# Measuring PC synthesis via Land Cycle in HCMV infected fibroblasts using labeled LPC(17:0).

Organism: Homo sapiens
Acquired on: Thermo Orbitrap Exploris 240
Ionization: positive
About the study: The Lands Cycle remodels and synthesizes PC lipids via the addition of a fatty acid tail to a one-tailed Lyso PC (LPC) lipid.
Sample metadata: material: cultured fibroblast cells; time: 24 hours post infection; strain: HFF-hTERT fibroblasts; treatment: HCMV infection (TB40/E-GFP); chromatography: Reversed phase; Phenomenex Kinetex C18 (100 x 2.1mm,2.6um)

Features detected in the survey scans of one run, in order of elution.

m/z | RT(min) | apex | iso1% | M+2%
689.5850 | 9.53 | 5.9e4 | 64 | -
678.6766 | 9.54 | 1.2e5 | 50 | -
646.6500 | 9.55 | 1.9e5 | 46 | 10
765.7812 | 9.55 | 9.4e4 | 69 | -
840.6839 | 9.55 | 6.1e4 | 47 | -
980.2781 | 9.56 | 5.6e5 | 93 | 86
664.6605 | 9.56 | 2.2e5 | 58 | 13
686.6426 | 9.56 | 1.3e5 | 51 | -
694.6348 | 9.60 | 7.1e4 | 45 | -
806.6214 | 9.62 | 2.7e5 | 58 | 19
703.5851 | 9.63 | 4.4e5 | 43 | 11
768.7079 | 9.63 | 3.1e5 | 42 | 11
705.5005 | 9.63 | 1.9e5 | 56 | 11
741.6803 | 9.63 | 9.9e4 | 25 | -
722.5280 | 9.63 | 8.6e4 | - | -
924.7406 | 9.63 | 7.8e4 | - | -
792.6059 | 9.63 | 5.8e4 | - | -
740.7127 | 9.67 | 9.9e4 | 57 | -
721.5781 | 9.69 | 6.2e4 | - | -
699.5959 | 9.70 | 2.2e5 | 43 | -
800.7167 | 9.70 | 1.4e5 | 46 | -
710.7025 | 9.70 | 9.1e4 | 46 | -
666.6757 | 9.70 | 7.1e4 | 51 | -
816.7107 | 9.75 | 2.4e5 | 59 | 22
732.6173 | 9.75 | 2.1e5 | 53 | 16
737.5727 | 9.75 | 1.2e5 | 48 | -
660.6655 | 9.78 | 2.3e5 | 49 | -
700.6583 | 9.78 | 1.6e5 | 56 | 24
678.6763 | 9.79 | 3.4e5 | 46 | 15
779.7967 | 9.79 | 1.3e5 | 58 | -
921.3117 | 9.81 | 1.3e5 | 80 | 44
874.7245 | 9.81 | 6.2e4 | - | -
920.3116 | 9.82 | 1.2e5 | - | -
636.6655 | 9.82 | 8.8e4 | 40 | -
967.8199 | 9.82 | 8.0e4 | 71 | -
858.7309 | 9.82 | 7.1e4 | - | -
509.4564 | 9.86 | 1.9e5 | - | -
725.6408 | 9.86 | 9.2e4 | - | -
703.5849 | 9.88 | 7.8e5 | 46 | 13
1054.2968 | 9.88 | 4.7e5 | 98 | 101
768.7074 | 9.88 | 4.3e5 | 63 | 19
740.6764 | 9.88 | 3.0e5 | 54 | 14
719.5586 | 9.88 | 8.1e4 | 45 | -
732.7228 | 9.88 | 7.2e4 | 44 | -
754.7281 | 9.89 | 1.3e5 | 64 | -
900.7414 | 9.90 | 1.7e5 | - | -
635.5975 | 9.90 | 1.3e5 | 41 | -
675.5897 | 9.90 | 1.2e5 | 45 | -
670.6331 | 9.90 | 1.2e5 | 37 | -
537.4878 | 9.90 | 1.1e5 | 47 | -
1390.9757 | 9.90 | 1.1e5 | 81 | 43
510.4598 | 9.90 | 6.5e4 | - | -
724.7177 | 9.93 | 1.6e5 | 63 | 18
746.7001 | 9.93 | 6.2e4 | 64 | -
680.6916 | 9.94 | 1.5e5 | 42 | -
696.6499 | 9.94 | 6.8e4 | - | -
1395.9302 | 9.94 | 6.6e4 | 76 | -
901.7453 | 9.95 | 1.0e5 | 44 | -
926.7567 | 9.95 | 8.8e4 | - | -
451.4873 | 9.95 | 8.5e4 | - | -
927.7604 | 9.99 | 6.2e4 | - | -
748.5266 | 10.00 | 6.2e4 | 42 | -
1416.9905 | 10.02 | 1.1e5 | 80 | -
722.6669 | 10.02 | 8.4e4 | 48 | -
1421.9430 | 10.03 | 6.7e4 | 74 | 49
724.5282 | 10.05 | 1.4e5 | 42 | -
1002.7506 | 10.05 | 6.3e4 | 58 | -
679.6034 | 10.10 | 6.5e4 | 64 | -
750.5430 | 10.11 | 5.8e4 | - | -
687.6765 | 10.12 | 8.0e4 | 47 | -
1443.0056 | 10.13 | 1.0e5 | 92 | -
766.7078 | 10.14 | 1.3e5 | 56 | -
995.3297 | 10.14 | 9.4e4 | 86 | 46
969.8354 | 10.14 | 9.0e4 | 61 | 31
738.7339 | 10.14 | 8.6e4 | 53 | -
994.3296 | 10.15 | 9.2e4 | - | -
694.7073 | 10.15 | 6.8e4 | 52 | -
810.7547 | 10.16 | 5.7e5 | 57 | 17
731.6163 | 10.17 | 2.4e5 | 41 | 13
383.3309 | 10.17 | 1.3e5 | 28 | -
796.7393 | 10.17 | 1.1e5 | 70 | -
687.5689 | 10.17 | 6.0e4 | - | -
632.5387 | 10.18 | 7.8e4 | 37 | 37
1129.3162 | 10.19 | 6.0e5 | 92 | 62
1128.3155 | 10.19 | 4.8e5 | - | -
604.6028 | 10.19 | 6.0e4 | - | -
630.6185 | 10.23 | 2.3e5 | 60 | -
1424.9644 | 10.23 | 1.3e5 | 56 | 26
1446.9470 | 10.23 | 7.2e4 | 73 | -
1401.9796 | 10.24 | 5.8e4 | 90 | -
1419.0061 | 10.27 | 2.8e5 | 83 | 42
1423.9615 | 10.27 | 1.8e5 | - | -
1445.9436 | 10.27 | 7.6e4 | - | -
731.6162 | 10.34 | 4.5e5 | 46 | 14
796.7392 | 10.34 | 3.9e5 | 51 | 12
1445.0214 | 10.34 | 3.2e5 | 81 | -
768.7081 | 10.34 | 2.8e5 | 49 | 17
702.5432 | 10.34 | 1.1e5 | 39 | -
782.7593 | 10.34 | 9.5e4 | 59 | -
750.5594 | 10.34 | 9.0e4 | - | -
537.4878 | 10.34 | 7.6e4 | - | -
753.6725 | 10.34 | 7.4e4 | - | -
1469.0217 | 10.34 | 7.3e4 | 88 | 39
703.6211 | 10.34 | 6.1e4 | 55 | -
1450.9798 | 10.35 | 1.3e5 | - | -
698.6657 | 10.35 | 7.6e4 | 48 | -
708.7233 | 10.36 | 1.1e5 | 57 | -
1471.9586 | 10.36 | 8.2e4 | 76 | -
752.7492 | 10.37 | 1.3e5 | 70 | -
1449.9760 | 10.38 | 1.7e5 | - | -
1433.0220 | 10.43 | 6.7e4 | - | -
1068.3499 | 10.45 | 7.8e4 | 77 | 70
724.5276 | 10.45 | 7.2e4 | 44 | -
479.5186 | 10.46 | 9.9e4 | 37 | -
501.5007 | 10.47 | 9.9e4 | - | -
1203.3348 | 10.48 | 4.4e5 | 90 | 86
1202.3342 | 10.48 | 3.6e5 | - | -
1475.9899 | 10.49 | 8.0e4 | 100 | -
1471.0367 | 10.50 | 1.2e5 | 91 | -
896.7474 | 10.54 | 1.2e5 | 80 | 27
795.6289 | 10.54 | 5.7e4 | - | -
812.6549 | 10.55 | 1.8e5 | 56 | 19
655.5659 | 10.55 | 7.2e4 | - | -
1422.0266 | 10.56 | 5.9e4 | - | -
1455.0074 | 10.57 | 5.8e4 | - | -
766.7647 | 10.58 | 6.7e4 | 55 | -
722.7383 | 10.59 | 5.8e4 | 58 | -
681.5821 | 10.60 | 8.2e4 | - | -
1430.0119 | 10.60 | 6.8e4 | 96 | -
1447.0371 | 10.61 | 4.3e5 | 83 | 46
1451.9921 | 10.61 | 1.9e5 | 111 | 58
1473.9749 | 10.61 | 9.3e4 | 98 | -
838.7859 | 10.66 | 3.4e5 | 53 | -
660.5695 | 10.66 | 2.0e5 | 41 | 34
744.6635 | 10.66 | 1.4e5 | 57 | 32
665.5249 | 10.66 | 8.8e4 | 39 | -
632.6343 | 10.66 | 7.5e4 | - | -
533.5293 | 10.66 | 5.7e4 | - | -
550.5561 | 10.67 | 7.7e4 | 34 | -
759.6474 | 10.68 | 8.9e4 | - | -
1473.0519 | 10.73 | 1.6e5 | 68 | -
1478.0072 | 10.73 | 9.8e4 | 80 | -
1276.3537 | 10.78 | 2.7e5 | 115 | -
780.7805 | 10.79 | 6.4e4 | 53 | -
736.7544 | 10.80 | 8.6e4 | - | -
737.7574 | 10.80 | 6.7e4 | - | -
754.6921 | 10.81 | 7.6e5 | 51 | 14
838.7859 | 10.81 | 5.2e5 | 58 | 19
759.6474 | 10.81 | 1.6e5 | 52 | 20
824.7703 | 10.83 | 2.0e5 | 73 | 18
796.7391 | 10.83 | 8.7e4 | - | -
1499.0666 | 10.83 | 6.4e4 | - | -
740.6764 | 10.84 | 2.0e5 | 52 | 14
1504.0224 | 10.87 | 5.7e4 | 51 | -
1500.0722 | 10.88 | 6.5e4 | 44 | -
892.7385 | 10.96 | 1.5e5 | 67 | -
771.6478 | 10.96 | 7.2e4 | - | -
766.6919 | 10.97 | 2.0e5 | 55 | -
850.7858 | 10.97 | 2.0e5 | 69 | 16
1475.0680 | 10.97 | 1.2e5 | 85 | 43
976.8325 | 10.97 | 1.1e5 | 80 | -
1480.0228 | 10.97 | 7.5e4 | 83 | 67
897.6949 | 10.97 | 5.8e4 | - | -
507.5500 | 10.98 | 7.1e4 | - | -
1351.3729 | 11.05 | 2.4e5 | 128 | 87
1350.3722 | 11.05 | 1.8e5 | - | -
792.7076 | 11.08 | 2.0e5 | 58 | 17
876.8014 | 11.09 | 1.8e5 | 68 | 23
797.6633 | 11.09 | 7.9e4 | 39 | -
414.2702 | 11.10 | 1.8e5 | - | -
1051.9146 | 11.10 | 6.0e4 | 68 | -
780.7077 | 11.17 | 1.3e5 | 50 | -
864.8014 | 11.19 | 1.1e5 | 63 | -
546.3597 | 11.19 | 6.3e4 | - | -
903.8207 | 11.21 | 6.9e4 | - | -
964.8337 | 11.23 | 1.2e5 | 58 | 34
818.7235 | 11.23 | 1.1e5 | - | -
978.8481 | 11.24 | 7.6e5 | 67 | -
899.7098 | 11.24 | 3.3e5 | 64 | -
936.8013 | 11.24 | 9.9e4 | 64 | 30
921.7652 | 11.25 | 6.8e4 | - | -
867.8204 | 11.26 | 1.3e5 | 28 | -
488.3006 | 11.28 | 1.0e5 | - | -
852.8015 | 11.29 | 7.0e5 | 62 | 17
885.6730 | 11.29 | 5.0e5 | 72 | 27
950.7949 | 11.29 | 3.8e5 | 73 | 24
863.6910 | 11.29 | 3.0e5 | 72 | 32
922.7648 | 11.29 | 2.4e5 | 71 | 29
907.7284 | 11.29 | 1.8e5 | 62 | 21
810.7549 | 11.29 | 1.2e5 | - | -
936.7789 | 11.29 | 8.7e4 | 58 | -
768.7076 | 11.30 | 7.8e5 | 62 | 13
773.6631 | 11.30 | 2.3e5 | 51 | 16
838.7861 | 11.30 | 1.7e5 | 69 | 21
824.7701 | 11.30 | 6.1e4 | 79 | -
806.7235 | 11.31 | 1.2e5 | 65 | -
1425.3918 | 11.33 | 2.6e5 | 117 | 92
1424.3901 | 11.33 | 1.6e5 | - | -
819.7264 | 11.33 | 7.6e4 | - | -
720.6658 | 11.35 | 1.1e5 | 60 | -
